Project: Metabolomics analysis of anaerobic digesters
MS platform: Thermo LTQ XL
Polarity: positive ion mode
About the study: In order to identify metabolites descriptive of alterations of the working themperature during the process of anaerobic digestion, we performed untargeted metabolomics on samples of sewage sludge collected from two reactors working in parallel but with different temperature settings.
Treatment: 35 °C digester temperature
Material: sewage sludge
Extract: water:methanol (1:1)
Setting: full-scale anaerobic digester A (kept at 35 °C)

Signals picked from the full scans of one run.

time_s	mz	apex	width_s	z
984	256.951	1.3e4	33	-
986	88.075	2.5e5	12	-
986	664.622	9.2e3	9	-
987	286.123	1.5e4	33	-
987	109.076	8.4e3	8	-
988	112.895	1.3e4	39	-
989	81.987	2.8e4	37	-
989	305.087	1.2e4	12	-
989	192.052	1.0e4	14	-
989	80.993	1.0e4	32	-
989	358.012	9.8e3	17	-
990	255.939	2.9e4	30	-
990	166.113	2.5e4	10	-
990	325.072	2.0e4	16	-
990	303.068	9.4e3	12	-
991	151.096	2.6e4	9	-
991	138.938	1.1e4	10	-
991	135.101	9.8e3	7	-
991	290.500	8.6e3	4	-
992	98.975	2.0e4	9	-
992	105.042	1.6e4	10	-
993	164.106	1.1e5	15	-
993	268.098	2.6e4	20	-
993	324.060	1.1e4	18	-
993	139.989	1.0e4	30	-
993	218.974	8.2e3	11	-
994	196.918	4.1e4	157	-
994	130.491	2.4e4	11	-
994	309.099	1.6e4	20	-
997	286.108	2.6e4	22	-
997	200.027	2.4e4	9	-
997	167.963	1.4e4	10	-
997	257.942	1.3e4	16	-
997	60.045	1.1e4	6	-
998	175.001	1.1e4	10	-
999	198.185	3.0e4	143	-
999	196.902	1.2e4	8	-
999	176.139	1.0e4	24	-
999	302.305	8.8e3	15	-
999	101.071	2.3e4	22	-
999	146.093	2.2e4	23	-
999	268.103	2.2e4	57	-
999	219.037	1.1e4	20	-
999	90.525	8.7e3	5	-
999	358.367	8.2e3	7	-
1000	158.996	2.1e5	22	1
1000	242.284	5.9e4	347	-
1000	200.014	1.0e4	36	-
1001	100.112	1.3e4	33	-
1001	89.071	1.1e4	4	-
1002	163.968	2.9e4	25	-
1002	164.079	1.8e4	8	-
1002	164.140	1.6e4	15	-
1002	202.019	1.0e4	11	-
1003	193.143	1.1e4	12	-
1003	298.994	8.9e3	12	-
1004	200.019	2.3e4	35	-
1005	204.994	2.1e4	14	-
1005	325.069	1.4e4	7	-
1006	288.117	1.8e4	27	-
1006	673.627	9.6e3	10	-
1006	196.905	8.7e3	49	-
1007	165.965	1.6e4	5	-
1007	218.996	1.6e4	21	-
1008	235.943	9.3e3	26	-
1008	296.966	9.3e3	24	-
1008	358.367	8.2e3	6	-
1009	98.975	1.8e4	19	-
1009	158.985	1.3e4	37	-
1009	164.091	1.2e4	12	-
1009	158.153	1.2e4	33	-
1009	377.007	1.1e4	13	-
1009	220.021	1.1e4	31	-
1012	164.099	2.2e4	26	-
1014	463.302	1.4e4	45	-
1014	223.005	8.2e3	11	-
1015	155.154	8.8e3	12	-
1015	256.946	8.2e3	4	-
1016	88.075	2.5e5	49	-
1016	81.988	3.0e4	11	-
1016	286.106	2.5e4	11	-
1016	200.027	1.6e4	30	-
1017	673.425	1.3e4	7	-
1018	202.027	1.1e4	10	-
1018	89.071	9.1e3	28	-
1018	135.101	9.1e3	21	-
1019	253.939	1.5e4	23	-
1019	98.975	1.5e4	12	-
1019	158.986	1.5e4	19	-
1019	269.099	1.1e4	8	-
1020	309.099	1.4e4	11	-
1020	166.116	1.3e4	25	-
1020	213.934	8.3e3	7	-
1021	326.067	1.9e4	39	-
1021	75.100	1.9e4	11	-
1021	206.992	1.6e4	36	-
1021	235.944	9.6e3	12	-
1021	286.099	9.3e3	14	-
1021	306.263	9.1e3	18	-
1022	232.019	1.4e4	5	-
1022	247.454	1.2e4	11	-
1022	96.921	1.2e4	13	-
1022	98.965	9.2e3	5	-
1023	673.626	8.3e3	7	-
1024	286.105	2.2e4	29	-
1024	303.068	8.4e3	14	-
1024	287.116	1.4e5	38	-
1024	101.070	2.4e4	44	-
1024	207.159	2.2e4	17	-
1024	268.103	2.2e4	20	-
1024	118.086	1.8e4	12	-
1024	236.945	1.5e4	37	-
1024	147.097	8.2e3	7	-
1025	114.091	3.0e4	53	-
1025	310.092	1.5e4	44	-
1025	419.276	1.4e4	64	-
1026	140.001	3.6e5	6	-
1026	289.113	1.2e4	51	-
1026	157.974	1.2e4	12	-
1026	195.122	8.6e3	10	-
1027	164.116	3.7e4	28	-
1027	223.005	1.2e4	11	-
1027	112.896	1.0e4	13	-
1027	130.161	1.0e4	11	-
1027	164.129	9.5e3	15	-
1027	202.019	9.3e3	11	-
1028	114.091	2.1e4	15	-
1028	61.047	1.3e4	30	-
1028	100.112	9.0e3	11	-
1029	164.124	1.1e4	19	-
1029	294.929	9.0e3	18	-
1030	165.109	3.6e5	3	-
1030	175.001	1.2e4	29	-
1030	305.087	1.2e4	16	-
1030	317.988	9.4e3	9	-
1031	77.071	1.6e4	21	-
1031	130.160	1.1e4	7	-
1032	176.139	1.1e4	9	-
1032	289.114	9.7e3	13	-
1032	261.131	9.6e3	15	-
1032	370.295	8.7e3	12	-
1033	158.012	8.2e4	4	-
1033	268.097	3.0e4	4	-
1034	290.500	1.2e4	10	-
1034	286.126	1.0e4	16	-
1035	98.975	1.8e4	19	-
1035	288.117	1.6e4	10	-
1035	159.999	1.0e4	10	-
1036	96.921	1.0e4	27	-
1037	146.093	1.9e4	4	-
1038	158.012	8.6e4	43	-
1038	218.996	1.3e4	13	-
1038	306.263	9.7e3	10	-
1039	268.099	2.4e4	5	-
1039	288.117	2.1e4	21	-
1039	87.091	1.3e4	11	-
1040	158.996	1.7e5	24	-
1040	81.987	2.4e4	33	-
1040	164.097	1.9e4	34	-
1040	170.128	1.8e4	14	-
1040	75.099	1.4e4	52	-
1040	176.139	9.8e3	10	-
1040	163.132	9.3e3	21	-
1041	104.992	1.7e4	28	-
1041	232.018	9.8e3	21	-
1041	80.993	8.9e3	22	-
1042	286.107	2.7e4	12	-
1042	309.099	1.4e4	15	-
1042	158.153	1.2e4	33	-
1043	204.141	2.2e4	14	-
1043	151.096	1.8e4	22	-
1043	193.143	1.0e4	19	-
1043	202.027	9.6e3	23	-
1043	194.721	9.3e3	50	-
1043	358.368	9.2e3	18	-
1044	118.086	2.2e4	7	-
1046	164.079	1.8e4	9	-
1047	140.001	3.2e5	9	-
1047	164.106	1.0e5	23	-
1047	124.087	1.5e4	8	-
1047	165.050	1.2e4	36	-
1047	135.101	1.1e4	13	-
1047	213.934	9.3e3	14	-
1048	168.122	1.4e4	13	-
1048	192.052	1.1e4	21	-
1048	196.902	9.5e3	32	-
1049	164.140	2.1e4	14	-
1049	305.087	1.1e4	18	-
1049	370.295	8.3e3	7	-
1051	183.061	1.6e4	4	-
1052	151.096	1.7e4	28	-
1052	200.027	1.5e4	28	-
1052	247.454	1.2e4	27	-
1052	158.986	1.0e4	18	-
1053	104.992	1.0e4	11	-
1053	164.088	9.9e3	18	-
1053	83.060	9.5e3	13	-
1054	268.102	2.3e4	38	-
1054	105.042	1.5e4	36	-
1054	164.090	1.2e4	15	-
